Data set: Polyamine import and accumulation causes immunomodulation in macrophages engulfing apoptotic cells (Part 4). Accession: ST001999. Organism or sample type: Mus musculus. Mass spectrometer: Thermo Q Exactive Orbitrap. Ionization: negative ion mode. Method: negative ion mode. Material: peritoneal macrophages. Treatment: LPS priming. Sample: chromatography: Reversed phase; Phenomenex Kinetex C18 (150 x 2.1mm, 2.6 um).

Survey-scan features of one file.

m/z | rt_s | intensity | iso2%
553.993 | 52 | 3.7e4 | -
404.998 | 52 | 2.8e4 | -
157.993 | 52 | 2.7e4 | -
500.977 | 52 | 2.7e4 | -
770.966 | 52 | 2.1e4 | -
418.973 | 52 | 2.0e4 | -
307.984 | 52 | 1.9e4 | -
291.024 | 52 | 1.9e4 | -
508.984 | 53 | 1.6e5 | -
456.971 | 53 | 1.1e5 | -
126.996 | 53 | 8.8e4 | -
359.998 | 53 | 8.0e4 | -
576.951 | 53 | 3.9e4 | -
718.955 | 53 | 3.0e4 | -
568.964 | 53 | 3.0e4 | -
890.948 | 53 | 2.8e4 | -
876.931 | 53 | 2.0e4 | -
554.949 | 53 | 1.9e4 | -
486.961 | 53 | 1.8e4 | -
308.979 | 53 | 1.6e4 | -
794.928 | 53 | 1.6e4 | -
171.026 | 53 | 1.5e4 | -
404.958 | 53 | 1.3e4 | -
126.995 | 53 | 1.0e5 | -
688.966 | 53 | 3.8e4 | -
606.962 | 53 | 3.4e4 | -
266.963 | 53 | 3.1e4 | -
644.937 | 53 | 3.0e4 | -
726.941 | 53 | 2.5e4 | -
808.945 | 53 | 2.3e4 | -
197.042 | 53 | 2.3e4 | -
144.023 | 53 | 2.0e4 | -
846.941 | 53 | 2.0e4 | -
674.948 | 53 | 1.6e4 | -
928.941 | 53 | 1.5e4 | -
600.969 | 53 | 1.5e4 | -
862.916 | 53 | 1.2e4 | -
147.066 | 53 | 1.2e4 | -
142.974 | 54 | 1.5e5 | -
374.968 | 54 | 1.2e5 | -
292.965 | 54 | 8.0e4 | -
494.969 | 54 | 6.2e4 | -
696.952 | 54 | 5.2e4 | -
576.973 | 54 | 5.1e4 | -
224.978 | 54 | 4.4e4 | -
524.959 | 54 | 4.3e4 | -
360.953 | 54 | 4.0e4 | -
658.977 | 54 | 3.7e4 | -
636.951 | 54 | 2.9e4 | -
510.979 | 54 | 2.8e4 | -
332.995 | 54 | 2.4e4 | -
127.008 | 54 | 2.3e4 | -
112.980 | 54 | 2.3e4 | -
414.998 | 54 | 2.2e4 | -
712.924 | 54 | 2.2e4 | -
630.923 | 54 | 2.1e4 | -
432.947 | 54 | 1.9e4 | -
592.946 | 54 | 1.8e4 | -
562.993 | 54 | 1.8e4 | -
518.967 | 54 | 1.5e4 | -
430.969 | 54 | 1.5e4 | -
334.950 | 54 | 1.5e4 | -
398.987 | 54 | 8.9e4 | -
412.966 | 54 | 7.4e4 | -
614.949 | 54 | 4.5e4 | -
442.956 | 54 | 3.8e4 | -
682.936 | 54 | 3.1e4 | -
764.939 | 54 | 3.0e4 | -
494.948 | 54 | 2.7e4 | -
562.936 | 54 | 2.6e4 | -
548.920 | 54 | 2.1e4 | -
436.964 | 54 | 1.8e4 | -
562.956 | 54 | 1.8e4 | -
616.907 | 54 | 1.8e4 | -
504.951 | 54 | 1.7e4 | -
210.962 | 54 | 1.4e4 | -
464.959 | 54 | 7.9e4 | -
600.934 | 54 | 3.0e4 | -
412.945 | 54 | 2.6e4 | -
480.934 | 54 | 2.5e4 | -
400.982 | 54 | 1.2e4 | -
532.946 | 55 | 6.4e4 | -
466.974 | 55 | 3.6e4 | -
414.961 | 55 | 3.4e4 | -
142.011 | 55 | 3.3e4 | -
112.988 | 55 | 2.8e4 | -
114.979 | 55 | 2.3e4 | -
422.948 | 55 | 2.3e4 | -
184.959 | 55 | 1.5e4 | -
368.976 | 55 | 1.5e4 | -
428.940 | 55 | 1.5e4 | -
668.920 | 55 | 1.5e4 | -
318.980 | 55 | 1.4e4 | -
330.942 | 55 | 2.6e4 | -
69.016 | 55 | 2.5e4 | -
480.953 | 55 | 2.5e4 | -
344.957 | 55 | 1.6e4 | -
382.956 | 56 | 9.8e4 | -
450.943 | 56 | 6.4e4 | -
354.961 | 56 | 2.6e4 | -
586.919 | 56 | 2.3e4 | -
182.967 | 56 | 1.8e4 | -
183.026 | 56 | 1.4e4 | -
572.938 | 56 | 1.4e4 | -
284.916 | 56 | 1.3e4 | -
640.925 | 56 | 1.3e4 | -
330.963 | 56 | 1.3e5 | -
300.953 | 56 | 1.3e5 | -
314.968 | 56 | 8.8e4 | -
384.971 | 56 | 7.5e4 | -
128.958 | 56 | 6.1e4 | -
268.942 | 56 | 6.0e4 | -
436.927 | 56 | 5.9e4 | -
128.979 | 56 | 5.4e4 | -
398.950 | 56 | 4.4e4 | -
518.930 | 56 | 4.0e4 | -
248.939 | 56 | 3.9e4 | -
114.988 | 56 | 3.6e4 | -
332.958 | 56 | 3.5e4 | -
408.932 | 56 | 3.2e4 | -
318.942 | 56 | 3.1e4 | -
262.955 | 56 | 2.5e4 | -
252.947 | 56 | 2.5e4 | -
452.959 | 56 | 2.5e4 | -
534.904 | 56 | 2.5e4 | -
466.917 | 56 | 2.3e4 | -
346.937 | 56 | 2.3e4 | -
290.924 | 56 | 2.3e4 | -
400.945 | 56 | 2.2e4 | -
452.901 | 56 | 2.1e4 | -
292.939 | 56 | 2.0e4 | -
304.926 | 56 | 1.7e4 | -
520.889 | 56 | 1.7e4 | -
558.922 | 56 | 1.6e4 | -
386.930 | 56 | 1.6e4 | -
544.907 | 56 | 1.6e4 | -
124.003 | 56 | 1.4e4 | -
250.000 | 56 | 1.4e4 | -
654.905 | 56 | 1.4e4 | -
143.990 | 56 | 1.3e4 | -
264.934 | 56 | 1.3e4 | -
141.054 | 56 | 1.2e4 | -
558.886 | 56 | 1.2e4 | -
612.894 | 56 | 1.0e4 | -
248.960 | 56 | 1.3e5 | -
368.940 | 56 | 8.5e4 | -
370.956 | 56 | 5.1e4 | -
316.947 | 56 | 4.8e4 | -
340.945 | 56 | 3.9e4 | -
384.914 | 56 | 2.6e4 | -
476.920 | 56 | 2.5e4 | -
129.974 | 56 | 2.5e4 | -
398.930 | 56 | 2.1e4 | -
250.955 | 56 | 2.0e4 | -
542.891 | 56 | 1.5e4 | -
466.937 | 56 | 1.5e4 | -
168.951 | 56 | 1.2e4 | -
234.923 | 57 | 4.6e4 | -
100.963 | 57 | 2.0e4 | -
426.898 | 57 | 1.5e4 | -
384.935 | 57 | 1.5e4 | -
220.965 | 57 | 1.3e5 | -
246.960 | 57 | 4.3e4 | -
204.970 | 57 | 3.8e4 | -
504.915 | 57 | 3.4e4 | -
422.912 | 57 | 3.2e4 | -
322.913 | 57 | 3.2e4 | -
278.950 | 57 | 2.6e4 | -
302.910 | 57 | 2.6e4 | -
219.952 | 57 | 1.5e4 | -
306.955 | 57 | 1.5e4 | -
236.939 | 57 | 1.5e4 | -
460.888 | 57 | 1.5e4 | -
494.886 | 57 | 1.3e4 | -
404.916 | 57 | 1.2e4 | -
258.986 | 57 | 1.1e4 | -
294.936 | 57 | 1.1e4 | -
185.154 | 57 | 8.7e3 | -
288.953 | 58 | 1.1e5 | -
229.018 | 58 | 8.1e4 | -
354.924 | 58 | 8.1e4 | -
176.983 | 58 | 7.1e4 | -
356.940 | 58 | 3.3e4 | -
336.929 | 58 | 2.9e4 | -
392.901 | 58 | 2.3e4 | -
344.895 | 58 | 2.2e4 | -
572.902 | 58 | 2.1e4 | -
462.904 | 58 | 2.1e4 | -
187.991 | 58 | 2.0e4 | -
438.943 | 58 | 2.0e4 | -
238.931 | 58 | 1.9e4 | -
358.911 | 58 | 1.9e4 | -
238.988 | 58 | 1.8e4 | -
412.883 | 58 | 1.5e4 | -
528.876 | 58 | 1.5e4 | -
342.903 | 58 | 1.3e4 | -
530.891 | 58 | 1.1e4 | -
144.029 | 58 | 9.8e3 | -
316.927 | 58 | 2.3e4 | -
490.899 | 58 | 2.0e4 | -
206.928 | 58 | 2.0e4 | -
198.931 | 58 | 1.5e4 | -
370.898 | 58 | 1.5e4 | -
406.916 | 58 | 1.3e4 | -
104.952 | 58 | 8.7e4 | -
254.926 | 58 | 8.4e4 | -
272.958 | 58 | 4.2e4 | -
320.934 | 58 | 1.8e4 | -
244.897 | 59 | 1.2e4 | -
224.952 | 59 | 9.8e3 | -
112.981 | 59 | 2.5e4 | -
144.945 | 59 | 8.9e3 | -
278.924 | 60 | 1.8e4 | -
210.917 | 60 | 1.6e4 | -
210.936 | 60 | 1.5e4 | -
173.081 | 60 | 1.3e4 | -
174.886 | 60 | 1.1e4 | -
83.043 | 60 | 9.5e3 | -
178.993 | 60 | 9.2e3 | -
286.937 | 60 | 1.3e5 | -
232.944 | 60 | 4.1e4 | -
394.917 | 60 | 2.8e4 | -
142.948 | 60 | 2.7e4 | -
338.929 | 60 | 1.8e4 | -
274.916 | 60 | 1.7e4 | -
76.957 | 60 | 1.6e4 | -
360.927 | 60 | 1.3e4 | -
258.942 | 61 | 9.1e4 | -
276.908 | 61 | 4.0e4 | -
170.943 | 61 | 1.6e4 | -
316.901 | 61 | 1.3e4 | -
182.056 | 61 | 9.3e3 | -
138.018 | 61 | 1.7e4 | -
280.920 | 61 | 1.0e4 | -
226.931 | 61 | 2.1e4 | -
186.112 | 61 | 1.7e4 | -
112.988 | 62 | 2.1e4 | -
274.885 | 62 | 1.7e4 | -
222.936 | 62 | 1.7e4 | -
94.924 | 62 | 1.7e4 | -
140.979 | 62 | 1.1e4 | -
140.070 | 62 | 1.0e4 | -
103.017 | 62 | 9.4e3 | -
156.924 | 62 | 8.8e3 | -
186.938 | 63 | 4.3e4 | -
248.913 | 63 | 1.9e4 | -
384.888 | 63 | 1.1e4 | -
120.995 | 63 | 9.3e3 | -
326.929 | 63 | 5.3e4 | -
208.920 | 63 | 4.8e4 | -
116.924 | 63 | 1.8e4 | -
244.970 | 63 | 1.4e4 | -
182.988 | 64 | 2.3e4 | -
92.926 | 64 | 2.3e4 | -
168.972 | 64 | 2.2e4 | -
171.040 | 64 | 1.1e4 | -
141.091 | 64 | 1.0e4 | -
104.010 | 64 | 9.8e3 | -
137.054 | 64 | 8.0e3 | -
121.003 | 64 | 7.2e3 | -
154.927 | 64 | 3.1e4 | -
141.021 | 64 | 3.1e4 | -
127.005 | 64 | 2.4e4 | -
160.050 | 64 | 1.2e4 | -
163.966 | 64 | 1.1e4 | -
158.006 | 64 | 1.1e4 | -
192.077 | 64 | 9.5e3 | -
96.044 | 64 | 8.8e3 | -
256.926 | 64 | 3.6e4 | -
93.990 | 64 | 1.4e4 | -
114.979 | 64 | 8.7e3 | -
126.038 | 64 | 7.0e3 | -
296.919 | 65 | 1.8e4 | -
364.906 | 65 | 1.2e4 | -
246.890 | 65 | 1.1e4 | -
198.965 | 65 | 1.0e4 | -
185.154 | 65 | 9.7e3 | -
102.063 | 65 | 8.4e3 | -
158.125 | 66 | 1.1e4 | -
158.045 | 66 | 1.0e4 | -
93.995 | 66 | 8.0e3 | -
74.960 | 66 | 4.3e4 | -
136.961 | 66 | 1.5e4 | -
118.925 | 67 | 7.2e4 | -
324.914 | 67 | 3.7e4 | -
118.950 | 67 | 2.4e4 | -
100.008 | 67 | 9.7e3 | -
97.028 | 67 | 9.3e3 | -
262.954 | 67 | 8.0e3 | -
132.966 | 67 | 8.0e3 | -
102.026 | 67 | 7.6e3 | -
124.982 | 67 | 9.8e3 | -
216.928 | 68 | 8.8e3 | -
272.900 | 68 | 8.1e3 | -
116.923 | 68 | 2.1e4 | -
230.947 | 68 | 1.4e4 | -
224.915 | 68 | 9.5e3 | -
182.922 | 69 | 9.6e3 | -
143.053 | 69 | 8.3e3 | -
132.019 | 69 | 7.9e3 | -
159.040 | 69 | 6.6e3 | -
118.925 | 69 | 7.4e4 | -
206.897 | 69 | 4.2e4 | -
180.925 | 69 | 3.4e4 | -
188.938 | 69 | 2.6e4 | -
127.005 | 69 | 1.8e4 | -
270.942 | 69 | 1.1e4 | -
310.967 | 69 | 9.1e3 | -
199.133 | 69 | 8.4e3 | -
76.011 | 69 | 8.0e3 | -
144.945 | 69 | 7.9e3 | -
112.981 | 70 | 1.9e4 | -
158.943 | 70 | 1.5e4 | -
176.935 | 70 | 9.9e3 | -
103.017 | 70 | 9.3e3 | -
85.984 | 70 | 8.8e3 | -
143.033 | 70 | 8.5e3 | -
154.025 | 70 | 8.1e3 | -
88.047 | 70 | 7.9e3 | -
130.094 | 70 | 6.8e3 | -
116.923 | 70 | 2.0e4 | -
145.050 | 70 | 2.0e4 | -
158.892 | 70 | 1.8e4 | -
83.000 | 70 | 1.6e4 | -
220.913 | 70 | 1.4e4 | -
185.081 | 70 | 8.0e3 | -
172.993 | 70 | 7.8e3 | -
83.012 | 70 | 6.9e3 | -
116.923 | 70 | 2.2e4 | -
161.893 | 70 | 1.9e4 | -
102.029 | 70 | 7.5e3 | -
352.978 | 70 | 7.1e3 | -
114.029 | 71 | 1.1e4 | -
93.995 | 71 | 6.5e3 | -
164.070 | 71 | 1.3e4 | -
128.009 | 71 | 8.5e3 | -
196.868 | 71 | 7.9e3 | -
99.976 | 71 | 7.8e3 | -
96.027 | 71 | 6.7e3 | -
246.897 | 72 | 9.3e3 | -
130.013 | 72 | 7.1e3 | -
76.986 | 73 | 7.0e4 | -
101.974 | 73 | 7.8e3 | -
184.949 | 73 | 3.6e4 | -
156.000 | 73 | 8.2e3 | -
149.034 | 73 | 7.5e3 | -
240.946 | 73 | 7.1e3 | -
125.059 | 73 | 6.6e3 | -
102.026 | 73 | 6.1e3 | -
126.038 | 74 | 7.3e3 | -
97.028 | 74 | 6.5e3 | -
164.894 | 74 | 1.9e4 | -
143.034 | 74 | 9.0e3 | -
108.027 | 74 | 8.2e3 | -
174.946 | 75 | 1.8e4 | -
272.900 | 75 | 7.4e3 | -
116.931 | 75 | 1.9e4 | -
230.955 | 75 | 1.9e4 | -
100.998 | 75 | 1.8e4 | -
112.988 | 75 | 1.7e4 | -
170.056 | 75 | 1.2e4 | -
103.017 | 75 | 1.0e4 | -
244.874 | 75 | 1.0e4 | -
167.996 | 75 | 7.1e3 | -
150.961 | 75 | 2.6e4 | -
138.018 | 75 | 1.9e4 | -
101.982 | 75 | 7.3e3 | -
92.010 | 75 | 6.7e3 | -
169.086 | 76 | 7.4e3 | -
118.925 | 77 | 6.9e4 | -
338.962 | 77 | 7.8e3 | -
162.959 | 77 | 8.4e4 | -
73.039 | 77 | 2.8e4 | -
152.938 | 77 | 1.7e4 | -
119.945 | 77 | 7.4e3 | -
227.201 | 77 | 6.7e3 | -
196.868 | 77 | 6.6e3 | -
83.012 | 77 | 6.0e3 | -
213.185 | 78 | 7.3e3 | -
109.998 | 78 | 6.9e3 | -
134.023 | 79 | 6.3e3 | -
310.967 | 79 | 7.3e3 | -
143.990 | 79 | 6.9e3 | -
162.892 | 80 | 4.4e4 | -
138.909 | 80 | 1.7e4 | -
102.026 | 80 | 8.6e3 | -
84.950 | 80 | 7.7e3 | -
173.117 | 80 | 7.0e3 | -
109.022 | 80 | 5.6e3 | -
116.923 | 80 | 2.1e4 | -
116.923 | 80 | 2.1e4 | -
206.942 | 80 | 8.6e3 | -
115.022 | 80 | 7.8e3 | -
132.966 | 80 | 7.1e3 | -
248.939 | 81 | 7.6e3 | -
228.931 | 81 | 2.9e4 | -
156.954 | 81 | 1.5e4 | -
115.000 | 81 | 1.5e4 | -
294.903 | 81 | 8.3e3 | -
164.082 | 81 | 7.4e3 | -
